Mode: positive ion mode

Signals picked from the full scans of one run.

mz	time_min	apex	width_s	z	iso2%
617.274	10.60	3.8e1	6	-	-
358.157	10.60	2.9e1	9	-	-
1354.766	10.60	2.6e1	4	-	-
571.242	10.60	2.5e1	8	1	-
667.265	10.60	1.9e1	4	-	-
728.291	10.61	2.3e1	4	-	-
715.327	10.62	3.6e1	4	-	-
1407.668	10.62	1.9e1	6	-	-
673.308	10.63	5.4e1	3	-	-
702.369	10.63	4.9e1	4	-	-
336.267	10.63	4.5e1	7	-	-
677.371	10.64	5.3e1	3	-	-
577.284	10.64	4.4e1	6	-	-
367.651	10.64	3.8e1	10	-	-
468.313	10.64	3.2e1	9	-	-
186.966	10.65	3.2e1	5	-	-
1048.543	10.65	2.6e1	5	-	-
617.265	10.65	3.8e1	6	-	-
458.258	10.65	2.2e1	3	-	-
595.288	10.66	5.8e1	9	1	-
577.276	10.69	2.6e1	3	-	-
184.986	10.69	2.3e1	6	-	-
540.311	10.71	5.1e1	6	1	-
130.966	10.71	2.2e1	8	-	-
143.958	10.71	1.9e1	6	-	-
452.245	10.75	3.8e1	6	-	-
1046.560	10.76	3.0e1	4	-	-
492.274	10.76	5.4e1	9	-	-
412.212	10.77	2.3e1	4	-	-
130.968	10.82	3.2e1	12	-	-
115.967	10.82	2.3e1	18	-	-
184.990	10.82	2.1e1	5	-	-
128.953	10.83	3.1e1	30	-	-
186.958	10.84	2.6e1	8	-	-
186.962	10.86	3.8e1	15	-	-
139.987	10.91	3.0e1	6	-	-
1017.542	10.91	2.4e1	2	1	-
1047.551	10.91	2.2e1	16	-	-
158.962	10.93	6.5e1	24	-	-
141.960	10.93	4.0e1	15	-	-
186.964	10.93	3.0e1	5	-	-
854.492	10.93	1.9e1	7	-	-
139.985	10.98	3.3e1	3	-	-
351.145	10.98	2.4e1	6	-	-
577.278	10.99	7.8e1	8	1	-
1016.530	10.99	4.8e1	9	1	-
333.136	11.00	2.7e1	7	-	-
331.138	11.00	2.3e1	4	-	-
330.130	11.01	2.1e1	6	-	-
775.431	11.02	3.1e1	13	-	-
115.968	11.03	2.4e1	4	-	-
143.959	11.03	2.2e1	13	-	-
1017.526	11.04	3.3e1	5	-	-
432.889	11.04	3.2e1	5	-	-
428.884	11.04	2.0e1	4	-	-
432.881	11.04	2.6e1	6	-	-
100.508	11.09	2.8e1	22	-	-
701.367	11.11	4.6e1	8	-	-
111.520	11.12	2.3e1	13	-	-
558.171	11.14	5.4e1	9	-	-
469.236	11.15	7.8e1	8	1	-
1009.501	11.15	5.9e1	9	1	24
259.210	11.15	2.1e1	4	-	-
115.965	11.15	1.9e1	8	-	-
158.963	11.15	5.3e1	56	-	-
1063.429	11.15	1.9e1	7	-	-
128.956	11.16	2.6e1	4	-	-
1031.483	11.16	2.2e1	7	-	-
259.206	11.16	2.0e1	3	-	-
141.960	11.17	2.6e1	8	-	-
559.170	11.18	3.8e1	6	-	-
300.976	11.18	2.3e1	4	-	-
307.190	11.18	2.1e1	5	-	-
461.199	11.19	2.0e1	4	-	-
471.145	11.20	2.2e1	4	-	-
982.540	11.20	7.7e1	6	1	22
338.277	11.20	3.7e1	5	-	-
392.183	11.20	2.0e1	6	-	-
1014.557	11.22	1.9e1	5	-	-
997.619	11.23	3.9e1	5	-	-
291.192	11.23	3.1e1	5	-	-
471.162	11.23	2.2e1	5	-	-
1352.410	11.24	1.9e1	4	-	-
500.277	11.25	4.8e1	7	-	-
453.247	11.25	2.3e1	3	-	-
1353.083	11.26	2.3e1	4	-	-
412.209	11.26	5.7e1	8	-	-
620.260	11.26	2.8e1	6	-	-
998.621	11.26	2.3e1	4	-	-
524.348	11.26	1.9e1	4	-	-
240.102	11.27	3.4e1	9	-	-
141.964	11.27	3.0e1	5	-	-
548.294	11.27	2.5e1	4	2	-
1352.738	11.27	2.4e1	9	-	-
288.625	11.28	3.0e1	6	-	-
619.256	11.29	4.1e1	7	-	-
633.204	11.30	7.9e1	9	-	-
1040.688	11.30	2.3e1	6	-	-
1056.636	11.31	7.0e1	3	1	38
562.269	11.31	3.0e1	6	-	-
603.259	11.31	2.3e1	8	-	-
278.625	11.31	2.0e1	7	-	-
366.376	11.31	2.0e1	4	-	-
623.249	11.31	1.9e1	10	-	-
287.629	11.31	2.8e1	7	-	-
637.201	11.32	5.4e1	8	1	-
634.207	11.32	4.2e1	3	-	-
544.788	11.32	2.3e1	3	-	-
1051.623	11.33	8.7e1	4	1	-
533.359	11.33	2.6e1	3	-	-
632.199	11.34	6.4e1	5	-	-
596.315	11.34	4.6e1	8	-	-
545.777	11.34	2.0e1	3	-	-
184.986	11.34	1.9e1	14	-	-
543.285	11.35	3.6e1	5	2	-
571.246	11.35	2.5e1	5	1	-
617.249	11.35	2.0e1	8	-	-
130.967	11.35	1.9e1	24	-	-
355.281	11.36	4.4e1	7	-	-
186.961	11.36	3.1e1	10	-	-
546.360	11.37	7.8e1	6	1	-
511.258	11.37	5.1e1	6	-	-
139.989	11.37	3.7e1	10	-	-
243.212	11.37	3.2e1	8	-	-
515.328	11.37	2.8e1	6	-	-
532.348	11.37	8.7e1	7	1	-
263.237	11.37	3.0e1	8	-	-
336.260	11.37	2.7e1	4	-	-
141.963	11.38	3.2e1	4	-	-
775.428	11.38	2.6e1	5	-	-
143.962	11.38	2.3e1	13	-	-
544.275	11.39	4.2e1	3	-	-
569.234	11.39	3.8e1	7	-	-
1036.598	11.39	3.5e1	5	-	-
286.117	11.39	2.0e1	5	-	-
1053.634	11.40	2.3e1	4	-	-
366.369	11.40	2.1e1	7	-	-
262.226	11.41	3.2e1	6	-	-
141.958	11.41	2.9e1	5	-	-
337.274	11.42	8.5e1	12	1	-
701.373	11.42	7.1e1	9	1	-
482.324	11.42	6.1e1	8	1	-
460.284	11.46	8.7e1	9	-	-
410.195	11.46	3.2e1	7	-	-
315.197	11.46	2.6e1	4	-	-
275.202	11.47	5.3e1	8	-	-
559.178	11.47	4.2e1	8	-	-
505.253	11.48	7.4e1	8	-	-
500.275	11.48	5.7e1	7	1	-
229.047	11.48	3.4e1	6	-	-
955.579	11.48	5.0e1	7	-	-
558.177	11.48	4.2e1	6	-	-
1038.468	11.48	3.1e1	5	-	-
461.280	11.48	3.0e1	5	-	-
1011.518	11.49	6.8e1	7	-	-
1009.507	11.49	5.0e1	8	1	-
469.133	11.49	2.9e1	8	-	-
392.183	11.49	2.5e1	3	-	-
467.127	11.49	2.3e1	9	-	-
489.260	11.50	8.8e1	9	-	-
983.536	11.50	8.6e1	7	-	-
561.186	11.50	5.7e1	6	-	-
558.166	11.50	3.3e1	10	-	-
521.759	11.50	3.2e1	5	-	-
1035.482	11.50	2.0e1	5	-	-
541.768	11.50	1.9e1	6	-	-
259.206	11.51	5.5e1	9	-	-
530.260	11.51	3.7e1	7	-	-
473.156	11.51	2.4e1	2	-	-
997.625	11.52	6.9e1	5	1	-
1067.451	11.52	3.4e1	6	1	-
413.209	11.52	3.2e1	7	-	-
560.188	11.52	3.0e1	5	-	-
544.309	11.52	2.4e1	3	-	-
502.326	11.52	2.3e1	6	-	-
1033.493	11.52	2.1e1	7	-	-
541.255	11.52	2.0e1	4	-	-
1039.668	11.53	6.6e1	4	1	-
1026.596	11.53	5.9e1	7	-	-
288.628	11.53	2.8e1	6	-	-
139.986	11.53	2.7e1	4	-	-
1066.429	11.53	2.3e1	6	-	-
1047.566	11.53	2.2e1	5	-	-
184.985	11.53	2.0e1	6	-	-
1024.583	11.53	7.2e1	4	1	-
1013.534	11.53	3.9e1	7	-	-
1012.521	11.53	3.9e1	6	-	-
1048.577	11.53	3.9e1	4	-	-
241.196	11.53	2.8e1	6	-	-
574.251	11.53	2.0e1	5	-	-
1075.488	11.54	3.1e1	6	-	-
619.249	11.54	2.9e1	7	-	-
412.210	11.55	6.1e1	7	-	-
1079.500	11.55	2.7e1	5	-	-
1078.515	11.55	2.6e1	7	-	-
539.755	11.55	2.4e1	5	-	-
1041.515	11.55	2.1e1	7	-	-
546.779	11.56	2.9e1	3	-	-
1076.510	11.56	2.1e1	6	-	-
632.196	11.57	3.1e1	3	-	-
